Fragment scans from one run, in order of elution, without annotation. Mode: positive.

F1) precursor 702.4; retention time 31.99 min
strong (>30%): 430.7 566.3 647.6 702.4
medium (5-30%): 226.8 362.6 432.3 498.6 536.1 555.0 629.1 679.3
weak (<5%): 434.7 606.1 633.6 634.7 685.3 700.8

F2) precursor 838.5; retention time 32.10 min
strong (>30%): 566.6 838.7
medium (5-30%): 430.6 498.4 634.6 702.5 770.5 802.3
weak (<5%): 362.3 390.9 582.7 633.9 743.6 767.3 810.6 821.0 836.9

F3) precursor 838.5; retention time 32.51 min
strong (>30%): 430.7 566.5 634.5 702.5 770.5 838.8
medium (5-30%): 362.5 498.0 498.6 703.2 820.6 823.3 826.6
weak (<5%): 522.7 526.8 583.0 701.2

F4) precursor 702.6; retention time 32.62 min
strong (>30%): 430.5 702.7
medium (5-30%): 362.5 498.2 566.6 634.5 664.4 674.1 678.1
weak (<5%): 243.7 361.3 477.1 573.8 643.2 645.4 665.8 673.3 683.9

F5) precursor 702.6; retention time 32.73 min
strong (>30%): 430.5 498.6 566.4 702.3
medium (5-30%): 362.6 634.4 672.0 673.1
weak (<5%): 294.5 429.5 505.1 512.0 639.9 685.4 691.6

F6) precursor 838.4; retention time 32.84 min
strong (>30%): 838.4
medium (5-30%): 566.6 634.6 702.5 770.6
weak (<5%): 362.5 430.6 498.5 559.1 602.4 623.0 657.9 667.1 691.1 701.1 769.7 805.9 816.4

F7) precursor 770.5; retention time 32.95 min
strong (>30%): 770.7
medium (5-30%): 498.4 566.6 634.7 702.5
weak (<5%): 362.5 375.1 408.3 430.5 542.4 563.1 565.4 631.2 639.3 679.5 693.7 711.2 713.5

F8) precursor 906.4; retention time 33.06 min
strong (>30%): 634.4 702.5 770.3 906.7
medium (5-30%): 430.7 498.5 566.5 643.9 756.7 837.6 838.5 847.4 870.5 898.3
weak (<5%): 661.8 701.4 769.3 791.0

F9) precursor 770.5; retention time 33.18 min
strong (>30%): 770.5
medium (5-30%): 362.3 430.6 498.5 566.6 631.1 634.5 702.4 769.0
weak (<5%): 298.0 316.2 460.4 491.2 497.8 530.0 723.5 737.2 759.0

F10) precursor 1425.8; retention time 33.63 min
strong (>30%): 414.8 428.8 1425.6
medium (5-30%): 429.9 502.9 503.8 779.6 1084.9 1097.8 1126.3 1202.5 1407.3

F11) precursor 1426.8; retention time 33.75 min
strong (>30%): 428.4 502.7 503.7 1175.2 1240.4 1365.7 1426.6
medium (5-30%): 430.9 1104.9 1376.1

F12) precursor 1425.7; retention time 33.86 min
strong (>30%): 650.1 1425.8
medium (5-30%): 429.6 503.0 937.4 1068.2 1084.9 1097.0 1270.5 1273.5 1407.7

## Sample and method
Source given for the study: six distinct collections of cyanobacteria
Mass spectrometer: LCQ Classic
Preparation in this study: Cyanobacterial extracts fractionated into nine fractions by polarity; LC-MS/MS on an LCQ Classic.
This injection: fraction: C
Data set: Molecular networking as a dereplication strategy-Figure 3
